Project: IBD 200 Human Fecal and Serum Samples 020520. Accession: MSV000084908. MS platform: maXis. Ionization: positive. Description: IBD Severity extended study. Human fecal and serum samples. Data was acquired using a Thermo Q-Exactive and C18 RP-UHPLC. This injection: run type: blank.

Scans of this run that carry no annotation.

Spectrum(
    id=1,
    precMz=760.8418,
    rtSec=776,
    data=[(90.976,8.3),(123.039,6.5),(158.962,12.4),(181.079,7.3),(195.096,9.9),(197.077,10.1),(200.951,13.3),(216.920,30.9),(218.917,15.1),(226.949,100.0),(294.940,8.9),(352.899,33.9),(354.897,16.0),(362.928,12.1),(420.884,22.8),(421.898,6.6),(422.878,13.8),(757.388,13.4)]
)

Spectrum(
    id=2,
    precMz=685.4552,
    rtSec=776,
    data=[(64.976,19.0),(123.041,29.2),(158.962,53.8),(184.978,19.5),(200.952,39.3),(205.081,18.5),(207.095,19.5),(209.080,28.9),(216.920,100.0),(226.952,77.6),(227.956,17.0),(238.986,15.8),(253.105,17.9),(280.891,19.5),(351.206,16.7),(352.896,26.9),(353.156,17.4),(683.636,29.6)]
)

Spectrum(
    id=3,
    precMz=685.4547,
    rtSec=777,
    data=[(90.976,26.1),(123.040,32.4),(158.961,30.1),(177.086,19.0),(195.100,29.3),(200.950,27.7),(209.078,21.1),(216.922,98.7),(218.918,41.9),(226.951,100.0),(237.109,56.2),(295.154,20.8),(311.142,23.2),(352.891,23.5),(410.852,16.6),(415.245,15.8),(627.572,20.8),(683.316,21.1)]
)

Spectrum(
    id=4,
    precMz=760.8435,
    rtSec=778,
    data=[(123.041,7.3),(158.962,15.7),(181.086,9.4),(193.086,10.9),(200.950,13.8),(216.920,31.1),(217.077,7.0),(218.917,14.6),(226.952,100.0),(253.100,7.5),(294.942,17.6),(352.896,25.0),(353.916,7.8),(354.888,14.2),(362.921,8.9),(420.886,14.7),(430.918,9.5),(472.904,7.0)]
)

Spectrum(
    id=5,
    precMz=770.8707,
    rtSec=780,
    data=[(90.976,10.1),(123.041,6.4),(135.000,6.0),(158.963,10.6),(195.099,5.4),(200.950,19.3),(216.926,6.3),(226.951,100.0),(228.958,5.7),(294.937,15.0),(298.972,6.1),(323.147,5.6),(336.927,6.7),(362.923,33.6),(363.928,7.1),(430.920,21.2),(498.909,10.4),(767.731,8.2)]
)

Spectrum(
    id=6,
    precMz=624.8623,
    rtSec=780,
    data=[(90.975,4.1),(158.965,4.9),(179.071,3.1),(200.952,5.3),(216.920,5.7),(218.921,3.9),(226.949,13.8),(540.006,7.3),(622.029,100.0),(623.033,11.4)]
)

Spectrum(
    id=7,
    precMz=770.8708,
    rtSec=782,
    data=[(90.974,4.1),(103.011,3.7),(132.985,4.7),(137.057,3.8),(158.960,14.1),(200.951,6.7),(221.121,4.2),(226.951,100.0),(227.954,6.2),(251.125,4.9),(253.141,5.4),(271.110,3.8),(294.944,7.3),(336.922,3.4),(362.923,34.0),(378.910,3.3),(409.215,3.4),(430.912,18.2)]
)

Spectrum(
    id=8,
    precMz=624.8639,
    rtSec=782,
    data=[(90.975,4.4),(158.964,6.5),(200.954,4.5),(216.922,10.3),(226.949,11.1),(413.978,4.3),(477.990,3.0),(540.003,8.8),(558.023,3.7),(622.029,100.0),(623.033,15.4)]
)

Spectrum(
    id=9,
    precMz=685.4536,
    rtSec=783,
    data=[(90.974,53.5),(123.039,29.7),(158.962,79.1),(179.066,27.6),(195.098,50.0),(197.081,26.5),(209.078,32.9),(211.093,23.8),(216.919,67.9),(226.949,100.0),(249.107,25.0),(252.102,23.8),(265.138,27.1),(295.157,24.1),(309.168,35.0),(336.926,24.1),(383.199,22.1),(483.220,25.0)]
)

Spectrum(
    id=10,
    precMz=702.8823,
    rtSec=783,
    data=[(90.974,5.7),(123.039,3.8),(158.962,22.7),(200.950,5.4),(226.950,100.0),(227.951,5.7),(294.938,6.5),(325.120,3.9),(362.855,4.3),(362.929,16.4),(430.910,8.9),(699.334,3.7),(699.597,3.2)]
)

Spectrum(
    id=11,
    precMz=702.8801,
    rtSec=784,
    data=[(90.975,9.1),(123.041,4.1),(158.964,27.0),(200.951,10.2),(216.923,3.1),(218.915,3.0),(226.950,100.0),(227.950,4.3),(255.120,3.1),(294.937,9.7),(362.926,35.8),(430.910,10.7),(431.918,3.9)]
)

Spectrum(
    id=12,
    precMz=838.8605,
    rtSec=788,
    data=[(90.974,4.8),(158.964,5.7),(226.951,100.0),(227.955,4.1),(294.937,10.9),(362.925,61.7),(363.927,9.4),(404.912,3.0),(430.913,55.6),(431.910,5.6),(498.898,15.9),(566.888,7.6),(572.850,3.6),(634.874,3.8),(702.867,3.7)]
)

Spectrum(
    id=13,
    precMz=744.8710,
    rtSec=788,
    data=[(83.059,34.4),(90.975,7.9),(132.988,5.5),(158.963,11.4),(200.951,41.8),(226.952,39.0),(253.103,6.9),(294.942,8.7),(336.927,100.0),(337.930,7.6),(362.921,4.8),(404.916,69.0),(405.919,9.7),(430.913,6.6),(472.901,97.7),(540.892,47.6),(541.893,9.0),(608.876,19.1)]
)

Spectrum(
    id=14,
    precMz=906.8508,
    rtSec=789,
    data=[(90.974,7.8),(158.964,21.8),(226.951,100.0),(294.936,10.8),(362.926,66.4),(363.930,5.7),(404.912,6.7),(430.915,93.2),(498.901,19.2),(499.901,9.3),(566.888,25.7),(567.884,4.8),(572.844,4.9),(582.879,4.4),(634.877,9.1),(638.918,4.2),(702.855,5.2),(838.829,4.5)]
)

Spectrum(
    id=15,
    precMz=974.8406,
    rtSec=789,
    data=[(90.977,5.9),(158.962,17.9),(226.951,100.0),(227.953,6.8),(294.937,13.4),(362.926,60.4),(404.917,6.4),(430.914,97.9),(431.919,13.9),(472.896,7.0),(498.903,42.7),(500.912,5.8),(566.886,55.5),(634.878,28.6),(650.865,9.8),(702.870,24.0),(770.852,8.4),(771.850,6.0)]
)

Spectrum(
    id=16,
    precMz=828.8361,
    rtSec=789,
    data=[(158.963,20.6),(200.950,18.3),(216.925,16.4),(226.950,100.0),(284.917,6.6),(294.938,10.6),(336.924,15.8),(352.896,34.6),(354.895,12.4),(362.928,22.5),(404.911,10.6),(420.883,36.8),(421.904,7.5),(422.879,15.7),(430.914,14.5),(488.874,19.9),(498.907,8.2),(760.835,7.3)]
)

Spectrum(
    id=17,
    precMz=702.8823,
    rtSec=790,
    data=[(90.976,6.1),(158.963,12.0),(226.950,100.0),(227.954,3.8),(294.937,5.9),(362.925,18.3),(430.914,6.8)]
)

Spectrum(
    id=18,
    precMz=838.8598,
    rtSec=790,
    data=[(158.963,13.8),(200.953,3.1),(226.950,100.0),(227.953,4.9),(294.939,19.5),(336.923,6.7),(362.925,80.8),(363.924,10.7),(430.913,96.5),(431.913,5.4),(498.902,11.7),(499.906,4.4),(566.887,8.8),(634.877,6.6)]
)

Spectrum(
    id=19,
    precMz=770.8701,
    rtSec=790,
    data=[(158.962,16.1),(226.951,100.0),(227.955,5.6),(294.937,10.5),(336.926,3.5),(362.926,37.1),(363.929,3.5),(430.914,29.4),(431.917,3.4),(498.901,5.6)]
)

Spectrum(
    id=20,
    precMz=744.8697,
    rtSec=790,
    data=[(83.060,16.3),(90.975,3.8),(158.963,10.8),(200.951,100.0),(226.952,24.9),(268.944,3.2),(336.926,80.5),(362.922,4.7),(404.913,33.7),(446.907,3.9),(472.902,13.5),(540.888,3.5),(608.866,3.1)]
)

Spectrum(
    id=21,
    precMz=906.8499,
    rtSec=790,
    data=[(158.963,11.2),(200.950,6.8),(226.951,92.8),(294.938,25.7),(362.926,80.2),(363.931,12.6),(420.879,3.9),(430.913,100.0),(431.919,7.1),(432.920,7.8),(441.200,4.2),(472.908,6.1),(498.900,44.2),(566.889,31.6),(568.894,4.5),(634.869,20.3),(685.439,3.8),(702.873,16.2)]
)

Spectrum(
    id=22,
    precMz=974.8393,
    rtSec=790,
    data=[(90.975,7.3),(158.962,15.3),(200.950,5.1),(226.950,61.9),(294.937,5.9),(336.931,4.9),(362.922,41.7),(363.925,5.3),(430.913,100.0),(431.920,5.3),(432.919,4.0),(472.907,7.7),(498.900,38.8),(566.888,46.1),(634.875,29.0),(702.865,22.9),(770.852,9.2),(838.858,4.4)]
)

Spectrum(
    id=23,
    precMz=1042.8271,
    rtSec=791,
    data=[(90.975,16.1),(158.964,26.2),(226.951,92.9),(294.938,7.7),(362.925,39.7),(430.912,100.0),(431.914,9.9),(498.902,50.1),(499.906,10.9),(566.888,76.2),(567.882,10.3),(608.870,8.4),(634.817,9.1),(634.877,67.2),(702.867,42.2),(703.862,14.7),(770.853,64.7),(838.844,10.5)]
)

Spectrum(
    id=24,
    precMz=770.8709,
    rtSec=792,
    data=[(90.975,3.6),(158.962,8.8),(226.951,100.0),(227.953,4.4),(294.937,5.8),(362.925,43.1),(430.911,26.1),(498.902,5.0)]
)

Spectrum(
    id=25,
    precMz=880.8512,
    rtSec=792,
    data=[(158.962,8.9),(200.950,44.5),(226.951,55.6),(285.135,5.6),(336.927,100.0),(378.916,6.8),(404.917,95.8),(430.914,7.3),(431.912,7.6),(472.902,93.4),(473.902,8.5),(498.903,12.6),(540.745,6.4),(540.889,48.8),(582.880,7.2),(608.873,16.4),(650.862,5.7),(718.865,7.9)]
)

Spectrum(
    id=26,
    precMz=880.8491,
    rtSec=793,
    data=[(158.962,15.0),(200.950,33.2),(226.951,39.5),(237.109,8.2),(336.926,96.8),(362.924,38.8),(404.912,76.3),(430.908,4.8),(472.902,100.0),(473.911,9.9),(540.889,52.6),(582.912,5.3),(608.876,27.7),(609.886,5.0),(676.856,14.4),(854.823,6.6)]
)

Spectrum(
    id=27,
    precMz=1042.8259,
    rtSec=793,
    data=[(90.976,7.6),(226.950,63.8),(362.925,39.4),(381.184,6.5),(383.175,6.1),(430.913,100.0),(431.914,11.4),(472.905,12.0),(498.900,75.1),(499.902,10.2),(566.888,55.2),(634.875,51.9),(635.877,8.9),(702.861,26.0),(770.853,23.9),(773.871,6.4),(838.830,14.2),(906.837,7.0)]
)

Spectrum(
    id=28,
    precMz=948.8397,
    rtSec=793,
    data=[(158.963,15.2),(200.949,15.1),(226.950,49.8),(264.928,6.2),(336.926,53.2),(362.924,13.5),(404.916,56.6),(430.908,8.5),(472.900,58.1),(486.943,6.7),(540.885,100.0),(541.898,13.7),(544.926,6.1),(566.897,10.2),(582.865,9.4),(608.876,54.7),(676.863,12.9),(744.851,10.0)]
)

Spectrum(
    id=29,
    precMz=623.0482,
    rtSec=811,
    data=[(331.952,9.6),(393.969,22.6),(413.973,13.0),(415.973,15.4),(455.986,15.0),(457.979,6.9),(475.991,19.2),(477.988,36.9),(478.987,5.5),(540.005,100.0),(541.009,11.6),(558.018,31.2)]
)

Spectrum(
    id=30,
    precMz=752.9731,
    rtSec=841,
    data=[(90.976,9.6),(129.053,100.0),(540.020,13.6),(582.020,6.9),(602.043,12.6),(603.044,5.5),(622.042,15.8),(643.993,5.6),(644.034,13.1),(650.859,5.8),(666.874,6.8),(691.940,7.0),(709.948,14.1),(711.945,18.7),(729.955,26.0),(730.968,5.9),(731.968,11.2),(747.966,9.8)]
)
